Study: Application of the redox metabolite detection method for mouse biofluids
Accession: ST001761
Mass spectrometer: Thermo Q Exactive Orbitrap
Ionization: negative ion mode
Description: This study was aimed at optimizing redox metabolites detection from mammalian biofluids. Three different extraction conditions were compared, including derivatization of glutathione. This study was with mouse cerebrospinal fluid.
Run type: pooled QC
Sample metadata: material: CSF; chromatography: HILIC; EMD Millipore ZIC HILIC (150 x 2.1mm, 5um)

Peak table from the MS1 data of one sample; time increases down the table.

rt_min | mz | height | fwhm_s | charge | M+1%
8.56 | 166.999 | 1.4e5 | 23 | - | -
8.56 | 381.981 | 1.2e5 | 27 | 1 | 17
8.56 | 175.044 | 1.0e5 | 27 | - | -
8.56 | 168.013 | 9.3e4 | 21 | - | -
8.56 | 123.009 | 6.4e4 | 32 | - | -
8.56 | 297.883 | 5.9e4 | 24 | - | -
8.56 | 123.902 | 4.9e4 | 41 | - | -
8.56 | 93.019 | 4.7e4 | 11 | - | -
8.56 | 110.991 | 3.8e4 | 39 | - | -
8.56 | 312.172 | 3.2e4 | 17 | - | -
8.56 | 221.182 | 2.7e4 | 9 | - | -
8.56 | 192.973 | 2.7e4 | 18 | - | -
8.56 | 112.999 | 2.5e4 | 18 | - | -
8.56 | 223.997 | 2.4e4 | 6 | - | -
8.56 | 275.054 | 2.4e4 | 9 | - | -
8.56 | 382.063 | 2.3e4 | 12 | - | -
8.58 | 87.009 | 4.2e5 | 12 | 1 | 4
8.58 | 152.981 | 7.4e4 | 32 | - | -
8.58 | 155.994 | 5.5e4 | 24 | - | -
8.58 | 405.029 | 3.4e4 | 18 | - | -
8.58 | 153.020 | 3.1e4 | 17 | - | -
8.58 | 188.020 | 3.0e4 | 21 | - | -
8.58 | 255.992 | 3.0e4 | 13 | - | -
8.58 | 137.967 | 2.6e4 | 21 | - | -
8.61 | 201.052 | 2.9e5 | 18 | 1 | 11
8.61 | 141.031 | 5.8e4 | 14 | - | -
8.61 | 122.025 | 4.5e4 | 134 | - | -
8.61 | 112.012 | 3.7e4 | 23 | - | -
8.61 | 228.009 | 3.4e4 | 3 | - | -
8.61 | 330.081 | 3.2e4 | 11 | - | -
8.61 | 154.999 | 3.0e4 | 20 | - | -
8.61 | 157.051 | 2.4e4 | 17 | - | -
8.61 | 165.997 | 2.4e4 | 20 | - | -
8.66 | 119.035 | 1.5e5 | 14 | - | -
8.66 | 323.079 | 1.1e5 | 15 | 1 | 12
8.66 | 231.062 | 4.4e4 | 11 | - | -
8.66 | 172.143 | 3.8e4 | 54 | - | -
8.66 | 228.999 | 3.5e4 | 15 | - | -
8.66 | 141.002 | 2.6e4 | 14 | - | -
8.66 | 96.009 | 2.5e4 | 29 | - | -
8.66 | 166.066 | 2.3e4 | 9 | - | -
8.68 | 187.061 | 3.7e4 | 35 | - | -
8.68 | 162.041 | 3.4e4 | 32 | - | -
8.68 | 153.018 | 3.4e4 | 30 | - | -
8.68 | 126.020 | 3.2e4 | 44 | - | -
8.68 | 103.999 | 3.0e4 | 41 | - | -
8.68 | 291.036 | 2.5e4 | 8 | - | -
8.71 | 383.986 | 3.9e5 | 15 | - | -
8.71 | 383.047 | 2.1e5 | 12 | 1 | 15
8.71 | 367.106 | 1.7e5 | 9 | 1 | 11
8.71 | 283.030 | 8.6e4 | 15 | - | -
8.71 | 254.015 | 8.4e4 | 17 | - | -
8.71 | 357.068 | 5.6e4 | 9 | - | -
8.71 | 397.964 | 5.3e4 | 3 | - | -
8.71 | 380.048 | 4.9e4 | 12 | - | -
8.71 | 125.024 | 4.6e4 | 23 | - | -
8.71 | 144.030 | 4.5e4 | 23 | - | -
8.71 | 366.110 | 3.9e4 | 12 | - | -
8.71 | 93.019 | 3.8e4 | 6 | - | -
8.71 | 235.121 | 3.1e4 | 30 | - | -
8.71 | 364.991 | 2.8e4 | 3 | - | -
8.71 | 379.050 | 2.7e4 | 7 | - | -
8.71 | 483.112 | 2.6e4 | 5 | - | -
8.71 | 97.030 | 2.6e4 | 15 | - | -
8.73 | 115.076 | 4.2e5 | 6 | - | -
8.73 | 179.056 | 2.8e5 | 23 | 1 | 9
8.73 | 195.051 | 2.3e5 | 14 | - | -
8.73 | 118.051 | 1.9e5 | 15 | - | -
8.73 | 379.069 | 1.8e5 | 12 | 1 | 15
8.73 | 353.090 | 1.7e5 | 8 | 1 | 15
8.73 | 148.033 | 1.1e5 | 33 | - | -
8.73 | 172.958 | 8.5e4 | 36 | - | -
8.73 | 347.026 | 7.5e4 | 20 | - | -
8.73 | 184.991 | 7.1e4 | 15 | - | -
8.73 | 113.036 | 5.1e4 | 14 | - | -
8.73 | 333.047 | 4.6e4 | 11 | - | -
8.73 | 385.981 | 4.5e4 | 10 | - | -
8.73 | 213.002 | 4.4e4 | 23 | - | -
8.73 | 141.017 | 4.1e4 | 18 | - | -
8.73 | 397.080 | 3.7e4 | 10 | - | -
8.73 | 269.014 | 3.7e4 | 9 | - | -
8.73 | 149.046 | 3.4e4 | 20 | - | -
8.73 | 124.040 | 3.0e4 | 36 | - | -
8.73 | 322.083 | 3.0e4 | 14 | - | -
8.73 | 172.025 | 2.5e4 | 12 | - | -
8.73 | 100.004 | 2.4e4 | 8 | - | -
8.75 | 401.058 | 5.8e4 | 11 | - | -
8.75 | 378.073 | 5.0e4 | 13 | - | -
8.75 | 352.094 | 4.7e4 | 6 | - | -
8.75 | 353.073 | 4.5e4 | 15 | - | -
8.75 | 365.054 | 4.1e4 | 11 | - | -
8.75 | 361.008 | 2.5e4 | 12 | - | -
8.76 | 71.014 | 3.6e5 | 18 | - | -
8.76 | 130.015 | 1.5e5 | 36 | - | -
8.76 | 161.046 | 1.3e5 | 26 | - | -
8.76 | 123.061 | 7.7e4 | 15 | - | -
8.76 | 384.989 | 6.5e4 | 12 | - | -
8.76 | 187.022 | 5.5e4 | 14 | - | -
8.76 | 461.131 | 5.2e4 | 11 | - | -
8.76 | 185.020 | 4.5e4 | 14 | - | -
